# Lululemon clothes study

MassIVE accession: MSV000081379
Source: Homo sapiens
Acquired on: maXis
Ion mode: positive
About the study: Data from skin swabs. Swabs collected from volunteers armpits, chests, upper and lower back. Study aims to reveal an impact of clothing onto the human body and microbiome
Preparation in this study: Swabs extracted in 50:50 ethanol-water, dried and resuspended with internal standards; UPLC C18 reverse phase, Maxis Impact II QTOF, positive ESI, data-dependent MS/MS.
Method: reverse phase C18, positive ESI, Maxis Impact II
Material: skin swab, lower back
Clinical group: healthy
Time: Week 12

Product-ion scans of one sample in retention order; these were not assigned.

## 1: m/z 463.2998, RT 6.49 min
(114.0899,6);(133.0820,7);(135.1165,7);(167.1097,7);(184.1055,6);(187.1307,6);(188.0745,5);(191.0852,6);(196.0056,5);(200.1228,5);(209.0897,7);(209.1502,6);(249.1871,4);(277.0952,6);(283.1728,6);(292.1524,6);(297.1330,5);(301.2163,6);(319.2244,5);(338.2878,5);(351.0575,5);(403.2334,6);(425.3166,7);(427.3350,5);(428.2889,6);(429.2869,7);(437.1999,5);(440.1655,5);(442.1189,6);(443.1873,6);(445.7400,6);(447.2717,6);(452.7426,8);(461.2458,5);(461.2621,5);(463.3004,100)

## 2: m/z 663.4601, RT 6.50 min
(107.0854,13);(161.1297,11);(175.1039,13);(177.1151,13);(183.1394,14);(184.0488,14);(184.0744,22);(215.1427,15);(227.1206,14);(233.0685,14);(251.1273,14);(267.1600,19);(291.2001,12);(307.1157,16);(308.2160,12);(325.7007,11);(331.2771,11);(349.1682,13);(363.2591,14);(364.4058,18);(365.1399,14);(366.1948,12);(367.1748,14);(367.2664,16);(383.2250,15);(447.2802,15);(454.3287,15);(469.1432,12);(495.2923,18);(498.2262,13);(503.2977,15);(524.8115,17);(599.4235,14);(660.3938,12);(661.4480,16);(663.4652,100)

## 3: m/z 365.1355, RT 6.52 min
(137.0633,24);(144.9564,19);(174.9854,17);(207.1361,18);(217.1366,21);(221.2229,29);(222.1362,17);(242.1021,10);(300.1340,18);(301.2356,9);(305.8083,23);(313.2007,22);(319.1924,16);(324.1464,12);(324.1750,13);(328.2827,24);(347.2433,16);(347.2841,18);(350.2520,19);(363.2094,14);(363.2527,57);(363.3118,19);(365.1382,100)

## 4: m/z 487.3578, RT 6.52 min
(89.0546,13);(101.0702,12);(123.1172,12);(131.0707,12);(133.0903,11);(167.0891,13);(177.1114,24);(178.1131,14);(211.1046,14);(227.0846,21);(239.0811,18);(243.2779,16);(257.2392,13);(267.0961,11);(291.2307,12);(307.2274,10);(320.6849,17);(330.2232,12);(344.1367,12);(346.1457,13);(369.7284,18);(375.3210,13);(377.1868,11);(386.2054,17);(389.3034,10);(424.3416,12);(433.3235,15);(443.3257,11);(444.2906,13);(467.3462,15);(476.8483,17);(484.9888,18);(485.2651,17);(485.3116,13);(485.3572,12);(487.3579,100)

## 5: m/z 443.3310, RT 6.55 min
(83.0878,12);(84.0509,8);(85.1009,10);(97.0661,9);(99.1154,13);(151.1470,16);(170.0726,7);(175.0957,9);(178.1153,9);(183.2118,9);(213.0327,12);(239.1175,9);(244.1354,9);(269.1924,9);(271.1400,10);(291.1893,7);(295.1549,10);(296.1617,10);(302.1654,8);(310.1834,9);(314.1841,9);(315.1803,12);(322.0623,7);(351.1911,10);(375.1967,12);(385.1877,9);(407.3219,11);(419.1671,7);(434.2019,11);(435.7885,10);(436.7286,11);(437.2419,14);(438.2114,7);(441.3253,26);(443.3336,100)

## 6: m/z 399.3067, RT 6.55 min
(187.0296,16);(206.9953,10);(207.1385,19);(219.1244,12);(249.1520,24);(255.2303,16);(258.1114,14);(272.2003,14);(293.0955,16);(293.2830,21);(295.1994,19);(303.2776,11);(315.1591,26);(321.2836,15);(330.9358,24);(333.0985,11);(367.2199,9);(380.3059,13);(389.3143,29);(391.2697,21);(397.2828,14);(399.3076,100)

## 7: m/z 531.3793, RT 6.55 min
(121.0748,9);(131.0864,10);(137.1283,9);(145.1000,9);(163.1174,10);(173.1013,6);(174.0353,8);(181.0697,7);(191.1096,9);(213.0443,11);(233.0863,6);(243.2121,10);(247.1787,6);(263.1751,9);(288.1017,8);(291.1078,7);(313.8771,8);(403.2286,8);(413.2759,8);(414.2805,6);(435.2191,6);(451.1963,8);(463.3328,10);(471.3230,8);(479.3772,8);(489.2160,8);(491.2796,6);(506.9041,8);(511.4337,7);(515.3369,6);(526.0065,9);(528.3292,8);(529.3001,6);(529.3700,21);(529.4467,10);(531.3804,100)

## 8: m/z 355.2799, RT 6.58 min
(161.0915,13);(165.1227,15);(200.1195,9);(217.0364,16);(259.2452,9);(281.2506,11);(301.1692,6);(307.1848,9);(317.3336,11);(336.0710,15);(337.2565,12);(338.3493,11);(339.3464,12);(345.7672,20);(353.1494,13);(353.2589,25);(353.2997,10);(355.2812,100)

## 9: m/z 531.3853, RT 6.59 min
(101.0680,8);(111.1164,8);(117.0872,12);(121.1012,7);(151.0932,11);(161.1270,7);(178.9191,6);(189.1080,8);(203.0234,7);(227.1353,6);(235.0792,8);(256.2146,9);(259.1140,7);(261.1053,10);(268.9182,8);(271.2649,10);(274.2744,7);(295.1723,7);(319.1315,7);(331.2043,10);(332.1400,8);(337.2332,7);(359.2083,7);(361.2001,6);(367.2621,12);(375.2047,8);(427.2833,6);(438.7539,13);(469.3626,6);(484.3042,8);(492.4018,7);(494.3038,7);(503.2881,6);(511.3666,8);(511.4116,12);(531.3838,100)

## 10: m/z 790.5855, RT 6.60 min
(87.0441,27);(133.0861,22);(176.1013,16);(178.1191,17);(192.0911,13);(227.1233,14);(233.0439,14);(245.1417,17);(312.2213,14);(333.2115,13);(354.2433,18);(377.2830,17);(389.2753,15);(397.2408,19);(415.2421,19);(431.2816,16);(437.2618,14);(443.2622,15);(445.2812,24);(447.2838,13);(457.2235,19);(463.3289,17);(507.2498,17);(535.4163,13);(567.3474,15);(573.3351,17);(590.4462,13);(645.2808,20);(661.0482,20);(687.3411,16);(698.8439,16);(717.2955,16);(769.8820,21);(773.5562,14);(774.3477,16);(790.5887,100)

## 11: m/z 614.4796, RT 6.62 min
(89.0625,11);(117.0830,12);(133.0819,14);(177.1111,19);(184.0731,8);(211.0264,7);(228.1903,13);(233.0716,8);(255.1004,9);(271.2652,11);(272.2567,8);(277.0090,8);(279.1776,8);(317.0221,8);(321.1237,10);(355.2152,8);(377.3298,8);(416.2861,11);(421.2662,11);(422.0718,8);(458.3105,9);(466.2489,11);(495.3277,10);(497.3242,7);(542.3885,8);(553.4359,9);(565.3812,11);(575.3165,8);(577.3579,10);(593.3249,9);(597.4563,12);(598.3854,10);(611.3154,11);(611.4040,9);(612.3726,13);(614.4827,100)

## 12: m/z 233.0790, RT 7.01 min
(95.0849,14);(111.1207,12);(159.0609,17);(199.1687,9);(217.0396,17);(225.0752,11);(233.0771,100)

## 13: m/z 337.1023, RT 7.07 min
(121.0883,11);(219.0101,9);(300.0410,12);(335.2000,3);(335.2654,11);(337.1036,100)

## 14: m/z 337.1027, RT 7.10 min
(101.0641,11);(217.1394,7);(218.8625,5);(234.0089,10);(236.1768,11);(237.1418,8);(275.1922,6);(319.2990,9);(321.0771,7);(335.1840,8);(335.2629,8);(337.1026,100)

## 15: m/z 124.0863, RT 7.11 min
(123.0906,15);(124.0314,17);(124.0514,20);(124.0862,100);(124.1068,12)

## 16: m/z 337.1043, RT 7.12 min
(121.1102,8);(164.1062,9);(223.1228,6);(252.9454,2);(321.2701,9);(334.1506,5);(335.1780,6);(335.2618,5);(337.1043,100)

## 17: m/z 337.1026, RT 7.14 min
(106.9475,5);(277.2116,21);(279.1680,18);(312.0567,20);(335.1710,29);(335.2585,22);(337.1068,100)

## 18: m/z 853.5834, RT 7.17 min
(93.0704,3);(133.0894,4);(184.0705,3);(248.9641,4);(281.1211,5);(301.1182,3);(305.1993,3);(313.2819,4);(321.9631,3);(330.3066,3);(443.2085,3);(467.2603,3);(494.5394,3);(499.3849,3);(506.1076,3);(558.2350,3);(589.2914,3);(597.9620,4);(638.0279,3);(656.9800,5);(675.9557,3);(697.3876,3);(706.0128,3);(711.1390,7);(807.9945,3);(808.0526,6);(808.9473,4);(818.4455,3);(834.6081,4);(841.8672,3);(849.5551,3);(849.6314,11);(850.0111,3);(850.5222,3);(850.6423,8);(853.5836,100)

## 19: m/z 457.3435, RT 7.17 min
(89.0569,23);(113.1305,22);(117.0917,19);(125.0984,31);(127.1493,22);(133.0882,49);(151.1106,29);(177.1152,60);(178.1132,22);(195.1201,19);(197.2261,30);(203.1061,21);(207.1047,27);(217.1044,19);(232.1211,28);(240.1879,19);(283.1683,19);(289.9476,19);(339.2299,21);(347.2509,19);(352.2041,20);(353.2102,27);(369.2501,20);(369.3152,25);(377.2063,34);(378.2126,20);(421.2420,26);(427.3088,19);(436.3386,21);(445.7655,22);(449.2748,22);(449.3170,29);(449.8144,28);(450.8295,37);(457.3470,100)

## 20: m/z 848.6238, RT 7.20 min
(89.0549,16);(112.1223,26);(133.0870,18);(135.0794,22);(155.1049,23);(177.1095,20);(219.1072,20);(239.1518,22);(243.1350,27);(252.1541,18);(263.1240,18);(285.2160,26);(319.9399,20);(327.1975,38);(381.1848,19);(391.2586,27);(414.8571,17);(492.2742,25);(494.2247,22);(514.3618,27);(515.2791,22);(517.0572,29);(549.3632,18);(569.1140,21);(589.4844,17);(593.4413,18);(629.4147,18);(655.4899,18);(675.9695,25);(690.3944,17);(807.9615,22);(808.0083,63);(809.0004,17);(826.4521,20);(846.3392,21);(848.6354,100)

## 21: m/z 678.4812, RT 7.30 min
(133.0822,21);(139.0521,19);(171.1080,17);(184.0787,14);(192.1490,12);(195.1003,15);(205.1144,19);(212.1530,21);(227.1323,11);(230.0529,11);(294.2116,11);(304.2393,19);(316.9720,11);(335.2029,12);(338.1005,19);(353.2207,15);(355.2335,13);(364.8769,13);(365.0937,11);(366.1358,20);(389.2674,15);(391.2699,16);(393.1275,11);(426.8059,17);(451.3700,13);(453.2929,19);(533.2756,15);(535.3333,15);(535.9048,13);(580.3229,14);(637.2521,13);(661.2939,11);(671.4315,14);(675.3073,25);(676.4551,15);(678.4833,100)

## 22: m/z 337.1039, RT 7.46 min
(147.1199,9);(167.0993,9);(183.1070,8);(198.9946,10);(300.8035,3);(301.0833,7);(332.9901,10);(335.1813,5);(335.2251,7);(335.2543,6);(337.1041,100)

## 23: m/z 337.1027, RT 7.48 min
(139.0637,13);(273.9806,17);(294.8641,18);(334.3936,7);(335.1516,11);(335.1807,18);(335.2135,10);(335.2536,21);(337.1037,100)

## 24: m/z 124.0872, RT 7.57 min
(76.6062,26);(124.0880,100)

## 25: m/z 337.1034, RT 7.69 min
(197.1078,9);(272.9989,10);(286.2148,7);(335.1859,15);(335.2533,6);(337.1039,100)

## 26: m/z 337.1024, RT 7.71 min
(167.1091,15);(190.9992,16);(296.9878,15);(299.9018,12);(319.1948,7);(319.3122,17);(335.2788,10);(337.1042,100)

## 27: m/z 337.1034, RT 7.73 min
(86.1066,15);(107.0689,13);(146.0590,16);(161.0640,15);(319.9149,14);(321.3163,15);(323.0392,16);(335.1887,12);(335.3090,15);(337.1068,100)

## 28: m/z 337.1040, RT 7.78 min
(173.0336,16);(176.9827,11);(256.1226,11);(262.9949,14);(281.1778,13);(316.0515,15);(335.1853,10);(337.1052,100)

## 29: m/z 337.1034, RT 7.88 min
(190.8979,12);(335.1994,8);(335.2250,10);(335.3052,10);(337.1045,100)

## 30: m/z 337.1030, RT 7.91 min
(97.0997,14);(156.9933,18);(278.9250,9);(334.9047,10);(335.2263,20);(337.1060,100)

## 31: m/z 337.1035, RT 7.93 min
(233.8990,12);(291.9071,9);(302.0999,17);(335.2103,8);(337.1036,100)

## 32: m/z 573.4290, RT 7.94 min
(128.1480,13);(134.1157,14);(211.8890,8);(257.0279,8);(284.9734,6);(287.1493,12);(294.1021,8);(313.1014,7);(321.1730,6);(329.1270,11);(357.7224,9);(365.1696,11);(366.1369,9);(374.8960,7);(379.8284,8);(421.0325,6);(468.8317,9);(493.3962,8);(529.9235,8);(530.9784,13);(533.9378,10);(550.5063,15);(553.4636,8);(553.6602,10);(567.2094,6);(570.4725,9);(571.4290,7);(573.4280,100)

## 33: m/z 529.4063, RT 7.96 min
(175.1276,9);(213.0330,10);(233.0624,11);(258.1022,8);(276.8300,5);(358.9783,7);(441.8047,6);(450.3979,5);(479.9668,6);(488.7455,7);(513.4000,5);(526.3911,5);(527.1041,7);(527.3738,8);(527.7489,5);(529.4062,100)

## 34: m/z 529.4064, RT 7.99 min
(162.9094,19);(172.1389,5);(199.1184,12);(250.1565,27);(413.3539,18);(415.2429,20);(439.4016,12);(446.2492,21);(449.3889,21);(509.4330,17);(526.4327,15);(529.4073,100)

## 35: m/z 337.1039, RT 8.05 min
(111.1185,15);(176.1356,9);(220.1369,12);(237.9181,18);(242.8459,14);(264.1454,13);(275.2613,18);(337.1074,100)

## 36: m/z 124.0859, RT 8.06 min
(83.0571,15);(93.9561,22);(124.0853,100)

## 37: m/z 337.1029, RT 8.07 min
(233.2782,3);(276.8729,9);(278.1103,5);(317.3163,13);(335.1484,15);(335.1951,16);(337.1057,100)

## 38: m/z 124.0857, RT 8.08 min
(123.0907,10);(124.0648,11);(124.0874,100);(124.3910,4)

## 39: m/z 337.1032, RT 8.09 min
(126.1340,12);(256.0301,11);(335.0357,11);(335.1815,8);(337.1075,100)

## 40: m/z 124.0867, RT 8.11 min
(123.0927,12);(123.9626,12);(124.0247,20);(124.0855,100)
